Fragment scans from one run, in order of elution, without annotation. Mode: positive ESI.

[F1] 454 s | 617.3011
-----
* (269.1362 100)
* (259.0401 84)
* (315.0972 69)
* (389.1750 66)
* (615.4119 63)
* (615.4698 57)
* (185.1041 39)
* (275.0362 38)
* (614.4273 36)
* (549.3269 35)
* (261.1082 33)
* (331.0716 33)
* (315.0562 31)
* (615.3663 31)
* (518.2574 31)
* (226.0939 30)
* (391.2883 30)
* (267.0605 29)
-----

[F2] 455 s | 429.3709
-----
* (429.3660 100)
* (427.3114 58)
* (427.2005 52)
* (411.3625 35)
* (273.0303 30)
* (412.3678 28)
* (409.3591 18)
* (337.2039 17)
* (315.2674 16)
* (225.1492 15)
* (105.0740 14)
* (157.0974 14)
* (272.2055 14)
* (253.1888 14)
* (215.1524 13)
* (299.2332 13)
* (255.2061 12)
* (163.1107 11)
-----

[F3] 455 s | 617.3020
-----
* (617.3062 100)
* (269.1352 19)
* (315.0957 16)
* (259.0333 11)
* (389.1681 9)
* (179.0686 8)
* (275.0313 6)
* (615.4413 6)
* (615.3473 6)
* (615.4102 5)
* (561.2346 5)
* (543.2327 5)
* (331.0654 4)
* (331.0967 4)
* (316.0647 3)
* (293.1834 3)
* (544.2408 3)
* (337.0759 3)
-----

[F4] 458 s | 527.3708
-----
* (381.1842 100)
* (223.0575 81)
* (325.1224 81)
* (251.0568 66)
* (177.0504 54)
* (385.1242 54)
* (269.0677 50)
* (525.3753 48)
* (195.0613 37)
* (145.1210 23)
* (243.1268 23)
* (381.1206 22)
* (524.3369 21)
* (277.1793 21)
* (251.0154 19)
* (491.3716 19)
* (252.0557 18)
* (386.1085 17)
-----

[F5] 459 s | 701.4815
-----
* (701.4805 100)
* (365.1332 18)
* (366.1513 7)
* (699.4532 7)
* (216.1378 6)
* (233.0722 6)
* (341.2734 5)
* (215.1269 5)
* (111.0356 4)
* (169.0869 4)
* (365.0835 4)
* (555.3842 4)
* (310.2990 4)
* (309.2791 3)
* (171.1106 3)
* (322.9496 3)
* (391.2425 3)
* (177.1174 3)
-----

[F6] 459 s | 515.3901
-----
* (515.3951 100)
* (239.2445 27)
* (195.1015 18)
* (513.3431 16)
* (496.3614 15)
* (257.2364 13)
* (205.1830 13)
* (227.1232 12)
* (240.2527 12)
* (266.1318 12)
* (512.4026 12)
* (327.2034 12)
* (275.0932 11)
* (473.1282 11)
* (311.2523 11)
* (141.0853 11)
* (477.3328 10)
* (426.2571 10)
-----

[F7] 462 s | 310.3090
-----
* (291.2124 100)
* (170.1628 94)
* (207.0626 69)
* (226.1942 69)
* (269.2545 69)
* (248.2183 63)
* (263.1291 58)
* (221.1904 57)
* (165.1593 54)
* (273.2268 49)
* (227.0617 45)
* (282.2490 43)
* (212.2052 40)
* (213.1847 40)
* (269.1137 39)
* (263.2207 37)
* (168.2047 15)
-----

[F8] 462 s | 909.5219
-----
* (907.6422 100)
* (906.6581 84)
* (421.0209 75)
* (163.1292 66)
* (421.2814 65)
* (124.0863 63)
* (227.1613 63)
* (207.1075 61)
* (459.2999 59)
* (542.4301 57)
* (410.0622 56)
* (553.2314 55)
* (416.2619 54)
* (158.0846 53)
* (683.2811 52)
* (907.5513 51)
* (188.0352 50)
* (487.3259 50)
-----

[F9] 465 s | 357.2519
-----
* (357.2560 100)
* (355.2777 73)
* (332.3034 16)
* (355.2258 14)
* (217.1016 13)
* (313.1770 12)
* (355.1492 11)
* (147.0654 11)
* (355.3180 9)
* (235.1168 8)
* (218.1141 8)
* (149.0604 8)
* (245.1339 8)
* (315.2687 8)
* (350.3007 8)
* (129.0934 7)
* (217.0403 7)
* (219.1671 7)
-----

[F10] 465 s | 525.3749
-----
* (525.3723 100)
* (523.3621 73)
* (211.0972 19)
* (509.4271 18)
* (335.1960 15)
* (235.1396 12)
* (220.2105 12)
* (485.3205 12)
* (321.2503 12)
* (522.3350 11)
* (239.2431 11)
* (367.2171 10)
* (381.1872 10)
* (235.2030 10)
* (307.2186 10)
* (223.0955 9)
* (241.1923 9)
* (261.1971 9)
-----

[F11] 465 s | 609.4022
-----
* (609.3935 100)
* (607.4245 22)
* (99.0450 20)
* (607.3434 17)
* (606.3769 15)
* (397.2475 11)
* (449.3520 11)
* (123.1096 11)
* (455.3513 11)
* (607.4963 11)
* (221.1560 10)
* (324.3744 10)
* (227.1649 10)
* (215.1832 10)
* (336.1914 10)
* (355.0682 10)
* (259.0617 9)
* (279.2157 9)
-----

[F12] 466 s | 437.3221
-----
* (437.3233 100)
* (311.2719 13)
* (435.2761 5)
* (199.1488 3)
* (421.3064 3)
* (227.1851 3)
* (331.1910 3)
* (366.3166 3)
* (201.1231 3)
* (324.2704 3)
* (422.3619 3)
* (127.1131 3)
* (421.3583 2)
* (193.1254 2)
* (297.1585 2)
* (137.0989 2)
* (157.0826 2)
* (419.3229 2)
-----

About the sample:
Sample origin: Homo sapiens
Instrument: maXis
Preparation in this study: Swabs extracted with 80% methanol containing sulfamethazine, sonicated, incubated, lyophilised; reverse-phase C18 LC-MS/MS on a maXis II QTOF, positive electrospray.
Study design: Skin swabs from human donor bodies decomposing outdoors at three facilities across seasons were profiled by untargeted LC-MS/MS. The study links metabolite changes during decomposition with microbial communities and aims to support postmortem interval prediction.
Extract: 80% methanol
Method: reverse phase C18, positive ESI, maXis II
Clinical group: deceased
Treatment: decomposition of donor body outdoors
Material: skin swab
Dataset: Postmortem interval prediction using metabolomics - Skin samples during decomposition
